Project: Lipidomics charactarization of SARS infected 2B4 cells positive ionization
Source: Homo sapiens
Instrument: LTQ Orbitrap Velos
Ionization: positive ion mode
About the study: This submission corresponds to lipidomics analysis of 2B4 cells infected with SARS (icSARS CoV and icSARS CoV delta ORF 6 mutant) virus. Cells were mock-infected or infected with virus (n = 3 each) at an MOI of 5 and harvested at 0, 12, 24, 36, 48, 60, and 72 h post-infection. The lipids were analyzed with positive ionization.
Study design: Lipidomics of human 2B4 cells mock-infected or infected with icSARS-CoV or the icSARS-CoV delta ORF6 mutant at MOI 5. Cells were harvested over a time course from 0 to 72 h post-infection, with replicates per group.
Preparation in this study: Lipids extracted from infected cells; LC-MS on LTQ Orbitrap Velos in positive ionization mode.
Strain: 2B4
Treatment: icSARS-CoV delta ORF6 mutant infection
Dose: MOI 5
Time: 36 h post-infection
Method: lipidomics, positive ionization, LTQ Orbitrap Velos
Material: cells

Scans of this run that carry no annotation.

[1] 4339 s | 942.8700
	[925.8168,1000]
	[924.8158,273]
	[593.6597,171]
	[594.6749,141]
	[660.7697,129]
	[641.5767,102]
	[658.7139,101]
	[615.5977,84]
	[640.9690,79]
	[659.5669,77]
	[806.7133,63]
	[785.0258,61]
	[782.8352,59]
	[857.7696,56]
	[595.6826,53]
	[830.8202,52]
	[579.4359,50]
	[619.7192,49]
	[657.6972,45]
	[668.6542,44]
	[531.4984,40]
	[283.0679,39]
	[661.6163,39]
	[671.7968,37]
	[306.7588,37]
	[756.2988,37]
	[613.5403,35]
	[826.7877,34]
	[882.6666,33]
	[463.1884,32]
	[656.8120,32]
	[478.4278,31]
	[603.7320,30]
	[589.6305,28]
	[504.4282,28]
	[279.2332,28]

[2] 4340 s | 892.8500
	[591.5372,1000]
	[593.6691,776]
	[875.7038,543]
	[605.6041,476]
	[619.5984,475]
	[592.6436,276]
	[579.5770,250]
	[761.7332,221]
	[565.6597,183]
	[577.6749,158]
	[618.7051,114]
	[607.6537,106]
	[808.5468,89]
	[563.6262,86]
	[564.6416,77]
	[606.6870,64]
	[611.6213,63]
	[621.6330,60]
	[617.7397,55]
	[760.6553,36]
	[633.6709,34]
	[620.6187,34]
	[604.6961,33]
	[578.6415,32]
	[756.5374,29]
	[609.9160,26]
	[283.1051,25]
	[313.2945,24]
	[833.4635,23]
	[636.6616,23]
	[610.6014,22]
	[509.4548,21]
	[832.4595,20]
	[551.6093,20]
	[649.6631,19]
	[287.0873,19]

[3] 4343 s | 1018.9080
	[673.6494,1000]
	[1001.8925,684]
	[719.6215,138]
	[736.6936,79]
	[651.6447,47]
	[626.5633,33]
	[671.6972,31]
	[984.0244,30]
	[649.5927,29]
	[933.5972,29]
	[735.7236,26]
	[709.8090,25]
	[734.7606,20]
	[1002.7341,20]
	[674.4286,19]
	[737.7448,18]
	[708.7377,14]
	[714.6838,12]
	[624.5513,12]
	[654.7169,11]
	[936.1312,10]

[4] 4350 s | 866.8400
	[565.5595,1000]
	[579.5728,890]
	[593.5764,618]
	[551.5212,83]
	[607.6356,52]
	[849.7549,20]
	[782.6864,19]
	[566.5950,19]
	[537.5449,17]
	[592.6066,15]
	[580.6040,11]
	[567.5216,11]

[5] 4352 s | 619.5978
	[602.3986,1000]
	[363.3281,393]
	[345.3626,186]
	[337.3808,173]
	[601.4655,121]
	[155.1865,108]
	[307.3507,106]
	[265.2798,104]
	[603.4003,97]
	[281.2894,75]
	[165.1282,69]
	[293.3574,63]
	[239.1971,60]
	[191.2309,53]
	[251.2501,52]
	[309.3297,51]
	[373.4558,47]
	[211.2157,45]
	[197.2182,42]
	[151.1443,41]
	[219.1050,40]
	[221.2529,38]
	[545.5511,38]
	[149.1512,37]
	[275.3165,37]
	[346.3328,36]
	[179.1180,35]
	[235.2782,34]
	[247.2329,31]
	[319.3504,30]
	[365.3990,28]
	[233.1970,28]
	[163.2062,28]
	[193.0374,27]
	[530.4972,26]
	[351.2456,26]

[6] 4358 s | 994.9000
	[977.9191,1000]
	[649.7396,381]
	[648.7611,295]
	[313.2190,133]
	[909.7025,131]
	[647.9326,128]
	[664.8865,121]
	[710.7891,111]
	[598.3650,97]
	[738.7486,85]
	[685.6643,82]
	[711.6646,76]
	[959.7678,71]
	[465.8849,69]
	[611.5433,67]
	[312.3310,64]
	[582.6801,64]
	[690.8013,63]
	[737.6699,63]
	[664.1904,61]
	[625.5660,51]
	[645.6236,49]
	[628.4679,44]
	[695.8348,40]
	[937.0450,40]
	[709.6993,39]
	[720.6132,38]
	[910.6660,37]
	[712.6690,36]
	[867.4149,36]
	[707.6172,35]
	[369.4035,35]
	[722.0082,35]
	[637.7241,32]
	[739.8019,30]
	[656.7456,27]

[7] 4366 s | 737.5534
	[263.3224,1000]
	[719.5294,671]
	[663.6614,556]
	[184.1116,339]
	[613.6568,323]
	[591.6262,302]
	[475.2982,232]
	[519.3045,228]
	[527.6468,189]
	[265.1637,151]
	[601.5576,144]
	[185.0838,143]
	[321.2754,141]
	[295.3307,131]
	[349.2662,131]
	[720.5554,121]
	[713.0226,121]
	[302.8854,119]
	[186.1091,114]
	[466.3949,112]
	[351.2762,110]
	[677.6166,109]
	[604.5891,108]
	[549.6879,105]
	[461.2826,103]
	[187.1323,102]
	[420.4745,98]
	[524.3864,95]
	[301.2784,91]
	[592.3591,90]
	[256.2452,87]
	[375.2938,86]
	[345.3502,84]
	[379.3760,83]
	[221.0814,79]
	[473.2710,79]

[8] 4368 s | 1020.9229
	[1003.9441,1000]
	[673.7241,281]
	[721.7967,122]
	[1020.9357,97]
	[663.7338,67]
	[651.6225,62]
	[653.5687,39]
	[1002.9127,31]
	[935.6790,30]
	[675.8715,27]
	[674.5980,27]
	[671.8116,22]
	[689.8098,22]
	[719.6799,21]
	[736.9480,19]
	[714.8525,15]
	[699.8777,14]
	[594.4919,12]
	[313.1543,11]
	[665.9329,11]
	[339.2768,11]
	[961.0497,10]
	[936.6816,10]
	[781.7661,10]
	[705.5099,10]
	[985.9611,10]

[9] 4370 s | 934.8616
	[661.6281,1000]
	[551.5469,512]
	[633.6219,395]
	[635.6180,352]
	[577.5401,236]
	[689.7086,215]
	[917.8607,181]
	[549.5169,179]
	[579.5753,171]
	[605.5808,136]
	[607.6078,79]
	[523.5043,52]
	[663.6664,27]
	[662.6011,22]

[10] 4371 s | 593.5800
	[309.3510,1000]
	[584.9699,957]
	[585.6088,542]
	[337.3549,389]
	[281.2083,300]
	[310.3400,260]
	[576.4340,252]
	[183.2148,227]
	[459.1533,209]
	[575.5696,200]
	[297.3026,194]
	[267.2796,181]
	[211.2534,180]
	[169.1807,178]
	[327.3782,177]
	[253.1958,175]
	[197.2205,170]
	[325.3693,163]
	[141.1071,157]
	[577.2215,127]
	[137.1143,104]
	[291.2413,102]
	[254.3206,92]
	[292.3615,90]
	[155.1444,84]
	[142.1144,82]
	[113.0469,78]
	[318.3167,71]
	[452.6770,70]
	[341.2907,67]
	[449.7895,65]
	[538.3011,63]
	[269.3376,63]
	[184.1834,60]
	[401.7387,54]
	[421.3963,53]

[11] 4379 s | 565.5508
	[309.3378,1000]
	[253.2880,370]
	[281.3021,314]
	[297.2517,252]
	[155.2000,249]
	[547.4438,248]
	[291.3303,184]
	[197.1001,184]
	[239.1524,179]
	[183.1186,165]
	[141.1148,155]
	[169.2156,155]
	[548.4133,144]
	[341.2330,139]
	[127.1383,136]
	[282.2817,110]
	[211.2285,97]
	[310.2867,93]
	[299.3519,72]
	[353.2829,64]
	[267.2380,56]
	[113.1264,54]
	[308.2086,50]
	[325.2622,50]
	[365.3547,50]
	[125.1348,49]
	[504.8449,45]
	[556.9912,40]
	[263.2497,37]
	[123.0943,37]
	[449.4728,37]
	[235.1171,36]
	[137.1236,35]
	[258.2158,27]
	[295.0974,27]
	[298.2668,27]

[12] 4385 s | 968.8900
	[968.8801,1000]
	[951.9089,558]
	[622.7641,203]
	[621.6681,189]
	[623.7671,146]
	[909.3220,133]
	[883.8140,98]
	[685.7471,97]
	[647.6982,75]
	[603.7101,68]
	[683.6475,62]
	[908.3399,60]
	[884.7340,58]
	[841.0844,47]
	[688.1278,46]
	[832.8790,42]
	[666.6089,41]
	[565.6868,38]
	[669.6900,36]
	[711.7101,35]
	[750.5519,34]
	[867.6630,33]
	[644.7781,32]
	[695.5985,31]
	[641.4332,31]
	[712.7527,28]
	[714.3700,28]
	[950.6270,26]
	[517.0801,26]
	[912.7234,26]
	[801.7868,25]
	[629.7036,24]
	[934.1058,24]
	[639.0768,23]
	[379.9935,22]
	[553.5554,22]

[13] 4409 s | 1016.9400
	[717.6920,1000]
	[716.7037,694]
	[999.9474,619]
	[604.5435,465]
	[605.5753,352]
	[715.7296,242]
	[603.5117,175]
	[688.7286,151]
	[689.6717,142]
	[633.5848,126]
	[632.6508,99]
	[714.7469,53]
	[631.6763,43]
	[606.6790,43]
	[687.6276,38]
	[607.6514,31]
	[931.5930,24]
	[982.0531,21]
	[634.6486,19]
	[932.6990,18]
	[718.6993,16]
	[691.8297,16]
	[742.7652,16]
	[713.7652,14]
	[660.7495,14]
	[577.7062,13]
	[685.5993,11]
	[635.7117,10]
	[719.7618,10]

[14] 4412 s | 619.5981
	[363.3578,1000]
	[391.3853,658]
	[345.3349,465]
	[373.3565,347]
	[602.4448,199]
	[619.6002,147]
	[337.3315,112]
	[281.3091,99]
	[151.1178,93]
	[233.2303,89]
	[297.2514,86]
	[247.1925,83]
	[137.0561,80]
	[219.1269,79]
	[319.3030,76]
	[265.1777,73]
	[135.0651,70]
	[149.0871,70]
	[177.1286,64]
	[205.1293,64]
	[293.2950,63]
	[335.3688,63]
	[169.1280,62]
	[191.1079,60]
	[197.2463,59]
	[323.3024,59]
	[155.1129,58]
	[163.1658,51]
	[289.3083,50]
	[275.3157,50]
	[307.3362,48]
	[225.1935,47]
	[179.1929,46]
	[309.3250,45]
	[211.1899,41]
	[239.2055,39]

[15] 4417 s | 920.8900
	[903.7305,1000]
	[621.5187,598]
	[619.6659,584]
	[575.6671,395]
	[902.8873,370]
	[647.9037,353]
	[661.6424,291]
	[607.6879,291]
	[283.1158,286]
	[551.5897,285]
	[625.6998,274]
	[636.6931,257]
	[660.6221,246]
	[593.6527,213]
	[784.7735,211]
	[646.7855,193]
	[639.7277,185]
	[638.6354,172]
	[904.4346,167]
	[788.8533,166]
	[826.7045,164]
	[401.2221,161]
	[664.6785,161]
	[534.5074,160]
	[861.7826,156]
	[649.7372,148]
	[605.4950,125]
	[327.1657,116]
	[892.8293,116]
	[657.5739,115]
	[833.7739,114]
	[617.6990,114]
	[592.6108,99]
	[654.8597,99]
	[559.5208,98]
	[835.6162,92]

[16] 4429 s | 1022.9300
	[1005.9648,1000]
	[1022.9218,552]
	[675.8109,358]
	[677.7391,124]
	[738.7840,104]
	[639.6139,79]
	[1004.9492,72]
	[723.7918,69]
	[676.8216,69]
	[749.7679,66]
	[937.9681,66]
	[313.2507,63]
	[312.1267,47]
	[654.7251,41]
	[233.2521,39]
	[693.7186,38]
	[664.6982,36]
	[647.7161,35]
	[653.6559,34]
	[536.5739,32]
	[770.4329,30]
	[692.6896,29]
	[566.7993,29]
	[751.6468,28]
	[908.9622,27]
	[352.3378,27]
	[370.2657,26]
	[1007.3404,26]
	[369.3912,25]
	[835.8228,25]
	[670.6066,24]
	[740.9019,23]
	[736.5472,22]
	[766.9724,22]
	[701.8915,20]
	[727.6961,19]

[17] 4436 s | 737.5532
	[263.3224,1000]
	[663.6334,978]
	[719.6801,468]
	[184.1331,356]
	[475.4453,274]
	[720.4433,244]
	[591.6620,200]
	[307.3343,195]
	[601.6094,188]
	[519.2318,185]
	[695.6491,180]
	[425.4125,174]
	[702.3326,167]
	[385.2719,153]
	[616.6162,150]
	[377.3763,139]
	[455.4467,125]
	[705.3210,123]
	[213.2299,121]
	[323.2047,115]
	[199.0533,115]
	[684.2484,112]
	[583.7632,109]
	[308.3350,109]
	[365.2964,106]
	[607.4557,101]
	[595.5214,100]
	[677.4858,99]
	[539.5715,97]
	[509.8224,95]
	[640.2782,95]
	[361.2932,95]
	[401.2161,94]
	[459.4501,94]
	[351.2556,94]
	[440.4936,92]

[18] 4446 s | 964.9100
	[691.6750,1000]
	[665.6746,827]
	[578.5683,793]
	[579.5505,682]
	[690.7247,669]
	[664.6679,634]
	[663.6407,544]
	[662.6571,284]
	[947.9256,271]
	[577.5514,260]
	[580.5301,177]
	[581.5471,166]
	[689.7455,165]
	[606.5831,143]
	[607.6058,142]
	[552.6059,100]
	[551.5438,76]
	[661.6485,67]
	[553.5776,55]
	[635.6208,47]
	[550.6025,45]
	[692.6403,41]
	[605.6553,41]
	[637.6332,38]
	[634.7061,37]
	[693.7853,34]
	[719.7068,29]
	[636.6593,29]
	[718.7462,24]
	[947.2672,21]
	[666.6235,17]
	[608.6414,17]
	[549.5863,16]
	[609.6145,13]
	[948.6813,10]

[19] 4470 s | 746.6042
	[605.5865,1000]
	[184.0283,999]
	[703.5430,126]
	[606.7226,34]
	[184.9750,33]
	[704.5452,30]
	[623.6204,22]
	[728.3037,17]
	[563.6284,14]
	[604.6215,14]
	[186.0553,12]
	[482.3000,12]
	[729.8185,11]

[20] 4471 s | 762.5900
	[184.0217,1000]
	[185.0252,222]
	[577.5362,183]
	[186.0547,74]
	[378.3036,43]
	[744.4959,29]
	[621.5314,23]
	[385.2845,22]
	[745.5456,20]
	[719.5715,16]
	[506.4013,15]
	[607.8126,13]
	[497.4617,12]
	[478.1278,12]

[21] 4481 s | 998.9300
	[981.8616,1000]
	[980.7389,322]
	[724.9637,224]
	[914.6625,219]
	[650.4973,182]
	[669.9940,181]
	[699.6212,154]
	[651.8680,144]
	[732.4940,141]
	[923.4333,130]
	[914.0245,127]
	[740.7753,123]
	[674.7816,118]
	[696.8657,118]
	[729.7753,117]
	[962.0363,109]
	[671.9833,108]
	[351.2339,92]
	[687.5104,92]
	[714.9171,78]
	[741.5864,77]
	[641.7852,75]
	[577.6053,74]
	[631.9243,72]
	[910.9377,72]
	[729.0167,70]
	[640.6605,68]
	[671.2006,67]
	[743.6405,60]
	[713.9838,59]
	[614.2203,57]
	[982.6672,55]
	[693.4538,53]
	[983.7274,53]
	[658.7261,53]
	[862.8746,52]

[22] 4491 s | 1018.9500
	[719.7333,1000]
	[718.7328,806]
	[604.5630,371]
	[605.5754,368]
	[1002.0102,351]
	[717.7313,299]
	[691.7612,196]
	[690.6821,194]
	[716.7489,138]
	[633.6487,130]
	[632.6025,130]
	[606.6054,128]
	[607.6776,114]
	[603.7019,107]
	[689.7672,60]
	[635.7070,59]
	[715.6802,44]
	[634.6394,43]
	[688.7556,39]
	[631.5934,35]
	[720.7461,30]
	[933.7574,27]
	[745.8121,23]
	[1000.8176,21]
	[662.7542,21]
	[661.7554,19]
	[744.8665,18]
	[983.9464,17]
	[663.6838,13]
	[747.6841,12]
	[687.6146,10]

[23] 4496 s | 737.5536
	[263.3012,1000]
	[663.5558,613]
	[719.5680,454]
	[601.6237,358]
	[475.3771,264]
	[184.0615,248]
	[457.4017,203]
	[591.7120,202]
	[613.7185,192]
	[382.4353,180]
	[558.2974,130]
	[369.2994,127]
	[539.2324,121]
	[626.2673,110]
	[707.5311,109]
	[679.5812,105]
	[255.3052,104]
	[597.6389,103]
	[464.0410,103]
	[664.6948,102]
	[301.2440,101]
	[592.4354,95]
	[295.1737,90]
	[553.1144,89]
	[186.1636,87]
	[549.6996,84]
	[720.4943,84]
	[677.5682,84]
	[246.1378,84]
	[522.7063,82]
	[426.1885,81]
	[319.3573,80]
	[587.6652,76]
	[411.3021,76]
	[425.3393,74]
	[453.4703,73]

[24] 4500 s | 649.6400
	[392.4263,1000]
	[631.6787,822]
	[393.4632,820]
	[632.6078,716]
	[593.4617,536]
	[374.3748,507]
	[375.3417,470]
	[391.3652,349]
	[373.4143,266]
	[337.3605,253]
	[239.2731,243]
	[253.2923,238]
	[310.0143,219]
	[211.2567,213]
	[282.3072,208]
	[365.3438,184]
	[619.6235,169]
	[295.3498,167]
	[183.1408,165]
	[265.2925,165]
	[169.0974,158]
	[325.2591,154]
	[605.1640,153]
	[197.2264,139]
	[155.2009,138]
	[381.3427,137]
	[247.2177,131]
	[366.2544,124]
	[141.1667,122]
	[225.2038,120]
	[249.2272,111]
	[519.9986,109]
	[137.0324,101]
	[254.2836,99]
	[348.3882,99]
	[324.3265,96]

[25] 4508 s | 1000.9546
	[701.6821,1000]
	[838.8489,874]
	[957.2114,739]
	[716.8141,617]
	[617.6691,597]
	[603.6982,492]
	[653.8995,467]
	[649.7072,449]
	[984.3329,432]
	[790.0435,390]
	[915.6912,390]
	[983.5826,383]
	[564.6268,353]
	[671.7131,331]
	[530.4097,317]
	[605.5712,306]
	[633.5515,295]
	[924.5536,289]
	[687.7209,283]
	[661.6014,280]
	[677.7418,278]
	[676.7696,277]
	[269.1169,274]
	[632.7544,257]
	[311.2288,253]
	[794.6750,248]
	[645.6666,231]
	[614.0091,214]
	[759.6473,207]
	[718.0370,186]
	[726.8032,180]
	[589.6974,179]
	[672.7568,177]
	[949.9170,171]
	[351.3580,170]
	[718.8093,154]

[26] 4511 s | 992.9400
	[691.7014,1000]
	[693.7126,894]
	[690.7068,798]
	[606.6060,730]
	[692.6946,691]
	[607.6102,648]
	[719.7312,606]
	[578.5573,441]
	[718.7094,370]
	[579.6188,316]
	[975.9195,298]
	[605.6440,261]
	[577.5397,189]
	[689.7862,182]
	[664.6516,120]
	[665.7087,115]
	[580.5713,87]
	[663.6291,78]
	[717.7646,76]
	[581.6160,69]
	[635.6768,61]
	[608.7228,43]
	[662.6318,38]
	[721.7637,37]
	[634.6409,27]
	[609.6163,23]
	[637.5818,13]
	[694.4973,13]
	[720.5868,13]
	[633.8341,12]
	[661.8481,11]
	[636.5890,11]
	[552.5092,10]
	[908.6867,10]

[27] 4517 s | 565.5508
	[309.3069,1000]
	[297.2948,381]
	[253.2971,358]
	[281.3377,349]
	[547.5382,340]
	[239.2306,238]
	[291.3307,236]
	[169.1339,214]
	[155.1274,182]
	[197.2001,153]
	[141.1802,121]
	[299.2935,118]
	[548.5030,99]
	[556.9324,95]
	[341.2954,86]
	[127.1250,82]
	[211.1676,78]
	[353.3616,75]
	[310.0779,71]
	[225.2149,70]
	[505.4300,47]
	[523.8810,41]
	[267.3118,41]
	[312.9317,39]
	[546.0110,38]
	[513.0692,35]
	[283.1898,32]
	[327.3294,31]
	[257.2135,31]
	[529.4341,31]
	[383.2440,30]
	[520.4641,30]
	[263.2816,28]
	[221.1909,28]
	[344.1023,26]
	[423.2936,24]

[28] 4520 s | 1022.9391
	[677.7963,1000]
	[1006.0184,594]
	[740.8469,234]
	[626.5466,208]
	[637.7725,198]
	[679.5957,150]
	[738.8257,125]
	[653.7885,113]
	[737.7847,104]
	[654.7004,95]
	[665.5483,95]
	[763.4748,93]
	[710.8167,92]
	[1005.0392,81]
	[742.8533,66]
	[311.1414,65]
	[625.6019,54]
	[810.6115,50]
	[739.6954,50]
	[684.7793,47]
	[676.9324,44]
	[628.4601,39]
	[986.5952,39]
	[711.7043,39]
	[723.7087,36]
	[801.5918,35]
	[690.8403,34]
	[765.7434,34]
	[607.6945,33]
	[1007.5373,32]
	[655.9839,29]
	[962.6230,25]
	[698.5938,24]
	[623.5280,24]
	[720.7601,23]
	[718.9009,22]

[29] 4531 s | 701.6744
	[419.3860,1000]
	[391.4468,560]
	[401.4050,364]
	[683.6462,286]
	[373.4394,279]
	[183.9973,244]
	[364.2830,112]
	[365.4065,108]
	[275.3267,96]
	[363.2901,94]
	[289.2680,90]
	[233.1520,85]
	[307.3435,75]
	[317.3852,60]
	[538.5835,58]
	[417.4737,56]
	[151.1542,53]
	[261.2585,51]
	[442.3831,47]
	[402.1907,45]
	[684.5439,43]
	[603.5336,39]
	[163.1325,39]
	[165.1614,38]
	[179.2016,34]
	[482.4882,34]
	[319.2308,32]
	[293.3382,32]
	[433.3728,32]
	[642.3046,31]
	[338.3190,31]
	[521.5677,29]
	[357.3524,27]
	[533.4221,27]
	[191.1551,27]
	[561.4507,26]

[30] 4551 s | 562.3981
	[544.4255,1000]
	[545.3779,408]
	[535.3360,306]
	[534.5272,248]
	[293.9905,218]
	[284.2246,211]
	[308.7561,175]
	[502.2118,170]
	[279.2180,146]
	[326.3016,141]
	[248.1628,124]
	[314.3021,119]
	[400.2568,110]
	[422.3569,109]
	[365.3805,106]
	[379.3489,104]
	[325.2459,104]
	[281.1826,98]
	[503.5516,98]
	[438.0059,93]
	[542.9526,92]
	[487.2242,86]
	[541.2747,83]
	[502.8567,83]
	[178.1583,81]
	[406.2673,77]
	[464.4370,77]
	[253.2419,76]
	[527.5161,71]
	[255.0862,66]
	[242.1766,60]
	[461.5450,57]
	[485.4239,51]
	[532.3441,49]
	[386.3675,48]

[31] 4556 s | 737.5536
	[263.1920,1000]
	[719.7892,491]
	[663.4177,390]
	[613.5583,241]
	[625.6390,208]
	[466.3410,156]
	[455.2556,156]
	[601.4926,154]
	[681.5037,149]
	[184.0818,131]
	[702.7216,124]
	[720.5698,124]
	[185.2200,120]
	[565.4905,117]
	[611.5458,116]
	[301.2910,111]
	[719.0094,109]
	[639.6216,104]
	[654.5615,96]
	[591.7192,94]
	[303.3257,94]
	[529.3467,92]
	[378.1776,90]
	[626.7058,81]
	[375.2747,80]
	[376.3961,79]
	[553.7136,77]
	[677.5827,76]
	[353.3403,74]
	[498.4841,74]
	[172.0880,73]
	[701.4476,73]
	[475.3716,72]
	[399.3753,72]
	[651.3395,68]
	[456.2185,66]

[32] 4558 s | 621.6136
	[365.4440,1000]
	[309.3094,690]
	[297.2545,568]
	[347.3228,539]
	[239.2467,454]
	[225.1877,420]
	[197.2399,388]
	[211.1879,373]
	[155.1550,349]
	[183.1228,303]
	[169.1321,293]
	[603.5439,236]
	[141.1715,192]
	[604.4629,161]
	[235.2741,94]
	[267.2177,93]
	[565.4487,65]
	[249.2421,62]
	[281.1451,59]
	[221.1724,55]
	[364.2006,51]
	[524.3977,46]
	[568.5377,39]
	[307.1752,39]
	[586.0526,34]
	[605.4610,33]
	[577.2031,31]
	[527.3716,30]
	[351.3281,30]
	[570.4183,29]
	[151.1054,29]
	[179.2045,28]
	[537.5805,27]
	[511.6000,26]
	[282.1121,23]
	[576.2690,23]

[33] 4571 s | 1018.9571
	[605.5711,1000]
	[717.7115,930]
	[719.7360,658]
	[633.6219,296]
	[745.7593,180]
	[689.6599,169]
	[691.7043,145]
	[1001.9982,96]
	[663.6664,89]
	[577.6313,53]
	[661.6569,51]
	[635.6841,36]
	[718.7737,25]
	[607.6498,18]
	[720.5505,15]
	[933.6541,12]
	[773.9128,11]

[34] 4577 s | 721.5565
	[184.0952,1000]
	[595.3948,445]
	[606.3638,343]
	[704.4275,329]
	[661.5923,208]
	[185.0390,143]
	[597.5917,128]
	[580.6559,94]
	[703.2618,88]
	[596.4000,53]
	[660.9600,39]
	[469.3137,36]
	[440.4717,31]
	[465.5020,29]
	[578.8036,28]
	[590.1287,28]
	[186.0091,27]
	[679.6510,24]
	[594.3255,23]
	[598.3748,21]
	[511.2024,19]
	[482.5224,18]
	[470.2295,18]
	[497.4922,18]
	[686.5295,17]
	[523.6584,17]
	[453.4557,16]
	[579.5665,16]
	[678.9937,15]
	[441.4482,15]
	[650.3420,14]
	[607.0977,13]
	[357.4285,13]
	[623.5219,13]
	[620.5971,12]
	[636.2046,12]

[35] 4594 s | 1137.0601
	[863.8553,1000]
	[862.8656,566]
	[835.9127,301]
	[834.8549,233]
	[861.8409,104]
	[1137.0598,19]
	[833.9573,13]
	[864.8305,11]

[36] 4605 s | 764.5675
	[623.5803,1000]
	[378.3374,310]
	[184.0935,170]
	[746.4925,146]
	[387.2929,135]
	[705.5986,132]
	[493.5814,111]
	[521.5441,107]
	[729.6381,85]
	[747.6794,77]
	[579.5754,63]
	[519.5009,55]
	[607.3568,45]
	[185.1579,45]
	[294.2820,42]
	[465.4272,42]
	[404.4135,41]
	[625.3244,41]
	[249.2245,32]
	[627.6102,32]
	[419.3595,32]
	[721.4567,32]
	[658.6759,29]
	[491.5679,28]
	[291.1645,27]
	[271.0869,27]
	[706.5404,27]
	[463.3297,25]
	[509.5521,24]
	[581.5493,24]
	[668.5644,24]
	[507.6512,23]
	[582.4789,23]
	[692.5222,23]
	[456.4869,23]
	[555.1802,22]

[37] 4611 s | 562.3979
	[544.5654,1000]
	[545.4481,456]
	[380.1870,295]
	[502.5033,286]
	[279.2760,200]
	[408.3979,191]
	[473.9138,150]
	[554.0853,148]
	[248.1073,146]
	[503.2695,122]
	[506.5147,121]
	[183.8710,109]
	[485.4414,105]
	[426.2193,101]
	[534.4805,99]
	[535.1384,98]
	[325.2492,95]
	[390.8460,91]
	[410.3339,82]
	[307.3603,82]
	[532.5212,82]
	[394.4404,81]
	[237.1795,76]
	[446.4581,75]
	[238.1039,70]
	[280.9929,70]
	[320.1914,68]
	[475.4595,68]
	[141.9386,63]
	[198.2377,62]
	[486.5364,62]
	[335.1772,59]
	[363.3219,58]
	[284.1213,55]
	[528.4166,53]
	[345.2760,49]

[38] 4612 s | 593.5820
	[585.1843,1000]
	[337.3054,248]
	[281.3142,246]
	[197.1566,161]
	[319.3554,159]
	[575.4858,115]
	[576.5180,111]
	[297.3372,106]
	[141.0845,99]
	[327.3421,81]
	[169.1855,80]
	[458.9844,80]
	[211.1112,78]
	[488.1179,66]
	[239.1724,65]
	[277.2050,61]
	[253.1847,60]
	[355.7766,55]
	[453.2164,53]
	[310.3864,53]
	[325.3527,49]
	[506.3944,41]
	[225.2132,39]
	[493.5115,39]
	[497.4688,37]
	[475.4568,30]
	[299.2863,29]
	[263.2567,29]
	[267.2622,27]
	[472.2758,27]
	[577.2997,26]
	[291.3488,26]
	[551.3154,25]
	[139.0380,25]
	[113.0797,24]
	[571.5317,23]

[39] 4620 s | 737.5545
	[263.1793,1000]
	[719.6824,405]
	[663.4800,287]
	[613.6378,140]
	[184.0755,125]
	[720.7784,116]
	[475.4370,110]
	[679.5681,96]
	[596.5591,93]
	[411.0309,79]
	[457.4909,76]
	[610.9791,66]
	[591.8102,60]
	[601.3449,58]
	[661.6973,55]
	[625.5856,53]
	[650.5708,52]
	[493.4801,48]
	[455.5331,47]
	[321.2999,45]
	[319.1910,42]
	[702.7155,42]
	[473.3443,41]
	[419.2894,38]
	[674.6659,38]
	[247.1934,37]
	[520.6092,37]
	[509.6157,35]
	[303.1729,35]
	[639.7943,34]
	[602.6009,34]
	[425.4637,34]
	[550.5057,33]
	[695.5953,31]
	[396.7119,31]
	[185.8121,30]

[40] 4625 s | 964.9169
	[579.5667,1000]
	[663.6679,971]
	[691.6801,506]
	[551.5613,41]
	[607.6757,19]
	[664.6232,19]
	[635.7533,13]
	[578.7005,12]
	[947.7064,11]
